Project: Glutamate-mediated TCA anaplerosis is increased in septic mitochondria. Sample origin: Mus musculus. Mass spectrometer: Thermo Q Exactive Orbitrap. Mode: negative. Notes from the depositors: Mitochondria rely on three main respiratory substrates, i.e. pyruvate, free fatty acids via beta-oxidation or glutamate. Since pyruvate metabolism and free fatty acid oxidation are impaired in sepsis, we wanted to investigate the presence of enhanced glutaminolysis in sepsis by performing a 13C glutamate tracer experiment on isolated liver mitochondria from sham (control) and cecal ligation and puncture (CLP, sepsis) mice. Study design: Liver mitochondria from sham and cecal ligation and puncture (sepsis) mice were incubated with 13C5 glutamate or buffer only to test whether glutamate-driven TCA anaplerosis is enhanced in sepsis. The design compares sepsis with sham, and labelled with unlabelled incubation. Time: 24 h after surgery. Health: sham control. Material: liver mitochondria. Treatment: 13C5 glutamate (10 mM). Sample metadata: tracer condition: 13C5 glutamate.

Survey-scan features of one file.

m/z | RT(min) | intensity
153.067 | 5.92 | 1.3e6
87.045 | 5.93 | 1.0e6
105.038 | 5.95 | 6.1e5
141.017 | 5.96 | 1.0e6
153.067 | 5.98 | 1.7e6
132.049 | 5.99 | 1.2e6
233.079 | 6.02 | 5.1e5
134.036 | 6.02 | 4.6e5
140.108 | 6.04 | 1.4e6
151.060 | 6.05 | 3.5e6
157.091 | 6.05 | 8.5e5
105.066 | 6.05 | 7.7e5
238.095 | 6.05 | 5.9e5
233.079 | 6.06 | 1.3e6
146.046 | 6.06 | 1.1e6
151.056 | 6.06 | 5.7e5
152.069 | 6.07 | 7.2e5
152.060 | 6.08 | 2.7e6
219.063 | 6.08 | 1.4e6
87.045 | 6.08 | 1.2e6
85.030 | 6.08 | 2.4e5
132.049 | 6.09 | 4.5e6
150.523 | 6.09 | 2.3e5
149.056 | 6.10 | 6.7e5
455.204 | 6.10 | 3.9e5
105.066 | 6.11 | 2.3e6
134.036 | 6.11 | 1.3e6
302.130 | 6.11 | 1.2e6
834.873 | 6.11 | 7.0e5
758.839 | 6.11 | 6.2e5
151.605 | 6.11 | 5.8e5
89.043 | 6.11 | 4.6e5
305.138 | 6.11 | 3.4e5
102.056 | 6.11 | 3.3e5
682.806 | 6.11 | 3.3e5
910.404 | 6.11 | 3.2e5
150.812 | 6.11 | 1.9e5
151.316 | 6.11 | 1.9e5
759.341 | 6.12 | 2.3e6
911.407 | 6.12 | 2.1e6
835.374 | 6.12 | 1.9e6
146.046 | 6.12 | 1.6e6
607.274 | 6.12 | 1.4e6
105.038 | 6.12 | 1.1e6
683.308 | 6.12 | 1.0e6
134.049 | 6.12 | 6.1e5
150.524 | 6.12 | 6.1e5
910.906 | 6.12 | 5.9e5
987.440 | 6.12 | 5.6e5
151.606 | 6.12 | 4.9e5
606.270 | 6.12 | 2.9e5
986.937 | 6.12 | 2.9e5
758.338 | 6.12 | 2.5e5
87.045 | 6.13 | 1.3e6
75.009 | 6.13 | 9.6e5
88.059 | 6.13 | 2.3e5
101.025 | 6.14 | 8.5e5
89.025 | 6.14 | 6.0e5
104.054 | 6.14 | 3.7e5
127.015 | 6.15 | 8.3e5
150.524 | 6.15 | 4.4e5
119.035 | 6.15 | 2.2e5
167.058 | 6.16 | 2.9e5
274.105 | 6.17 | 1.2e6
151.015 | 6.18 | 2.1e5
132.049 | 6.20 | 1.8e6
114.056 | 6.21 | 6.1e5
246.074 | 6.22 | 3.7e5
208.066 | 6.23 | 4.8e5
260.090 | 6.29 | 4.1e6
278.115 | 6.29 | 2.7e5
203.068 | 6.32 | 5.3e5
185.057 | 6.32 | 5.0e5
102.038 | 6.32 | 4.7e5
261.093 | 6.32 | 4.1e5
121.033 | 6.32 | 3.2e5
341.089 | 6.32 | 2.5e5
324.112 | 6.33 | 7.0e5
499.168 | 6.33 | 4.1e5
434.142 | 6.33 | 3.4e5
102.976 | 6.33 | 3.0e5
99.009 | 6.33 | 2.7e5
341.080 | 6.34 | 4.3e5
215.141 | 6.34 | 3.8e5
205.110 | 6.34 | 2.7e5
347.097 | 6.35 | 2.5e6
148.041 | 6.35 | 7.0e5
119.035 | 6.35 | 2.5e5
160.117 | 6.36 | 6.3e5
363.063 | 6.36 | 2.2e5
521.150 | 6.37 | 3.7e5
141.017 | 6.38 | 3.5e6
369.080 | 6.39 | 7.5e5
229.084 | 6.39 | 6.8e5
277.093 | 6.39 | 2.7e5
167.021 | 6.42 | 4.1e5
132.031 | 6.44 | 3.9e6
243.099 | 6.44 | 6.2e5
119.035 | 6.44 | 2.7e5
172.042 | 6.45 | 2.5e5
249.032 | 6.48 | 5.1e5
219.051 | 6.48 | 2.5e5
208.066 | 6.49 | 1.4e6
119.035 | 6.49 | 3.0e5
233.067 | 6.51 | 1.7e6
136.044 | 6.51 | 8.7e5
328.065 | 6.51 | 3.3e5
306.083 | 6.52 | 1.3e6
88.041 | 6.57 | 3.3e5
421.147 | 6.57 | 2.1e5
274.105 | 6.58 | 1.6e6
156.103 | 6.58 | 1.6e6
208.066 | 6.58 | 1.6e6
236.016 | 6.58 | 3.0e5
269.076 | 6.58 | 2.7e5
296.087 | 6.58 | 2.6e5
133.034 | 6.58 | 2.3e5
214.034 | 6.58 | 2.2e5
274.093 | 6.58 | 2.1e5
113.025 | 6.60 | 2.1e5
211.034 | 6.66 | 3.0e5
171.042 | 6.66 | 2.7e5
241.033 | 6.67 | 2.1e5
119.035 | 6.74 | 3.5e5
217.084 | 6.77 | 2.5e6
272.163 | 6.77 | 5.4e5
199.073 | 6.77 | 3.8e5
219.063 | 6.77 | 2.7e5
239.066 | 6.78 | 9.0e5
201.052 | 6.79 | 3.4e5
241.045 | 6.81 | 3.9e5
333.108 | 6.87 | 4.2e5
133.052 | 6.88 | 3.7e6
255.049 | 6.88 | 1.8e6
119.035 | 6.89 | 3.3e5
132.067 | 6.89 | 2.2e5
133.052 | 6.95 | 3.1e6
119.035 | 6.96 | 3.5e5
280.178 | 6.98 | 3.0e5
333.060 | 6.99 | 3.0e5
279.136 | 7.00 | 2.4e6
247.094 | 7.05 | 2.8e6
269.076 | 7.05 | 8.7e5
361.139 | 7.05 | 2.2e5
260.090 | 7.06 | 4.9e5
242.079 | 7.07 | 3.6e5
282.072 | 7.07 | 2.8e5
292.131 | 7.08 | 3.2e6
231.136 | 7.08 | 2.7e5
374.135 | 7.09 | 2.1e5
119.035 | 7.14 | 4.1e5
221.094 | 7.15 | 2.0e6
98.061 | 7.15 | 2.2e5
248.116 | 7.18 | 5.4e5
119.035 | 7.18 | 3.9e5
329.116 | 7.20 | 3.9e5
133.052 | 7.21 | 2.6e6
154.013 | 7.22 | 1.2e6
202.988 | 7.22 | 3.4e5
337.052 | 7.22 | 2.7e5
249.109 | 7.22 | 2.6e5
173.045 | 7.28 | 4.0e6
225.050 | 7.28 | 6.4e5
203.068 | 7.28 | 3.6e5
193.036 | 7.28 | 2.2e5
185.057 | 7.29 | 4.7e5
330.168 | 7.36 | 2.5e5
119.035 | 7.38 | 4.2e5
299.007 | 7.41 | 5.9e5
313.145 | 7.41 | 3.4e5
133.052 | 7.49 | 1.9e6
155.119 | 7.49 | 3.6e5
233.097 | 7.53 | 1.1e6
262.167 | 7.53 | 5.7e5
140.108 | 7.54 | 2.0e6
127.002 | 7.54 | 1.7e6
119.035 | 7.54 | 5.2e5
100.004 | 7.54 | 2.2e5
299.007 | 7.56 | 6.0e5
215.068 | 7.56 | 3.0e5
291.008 | 7.58 | 2.2e5
255.061 | 7.60 | 5.3e5
133.052 | 7.61 | 1.8e6
233.079 | 7.61 | 4.4e5
299.007 | 7.63 | 6.8e5
209.005 | 7.63 | 2.2e5
322.188 | 7.65 | 5.7e5
119.035 | 7.67 | 4.5e5
299.007 | 7.82 | 6.8e5
119.035 | 7.83 | 4.5e5
171.028 | 7.83 | 4.4e5
317.113 | 7.89 | 1.6e6
299.007 | 7.89 | 7.1e5
399.116 | 7.89 | 2.8e5
195.052 | 7.92 | 4.3e5
134.048 | 7.94 | 4.6e6
287.995 | 7.95 | 2.5e5
303.097 | 7.96 | 1.4e6
451.269 | 7.97 | 3.2e5
385.101 | 7.97 | 2.5e5
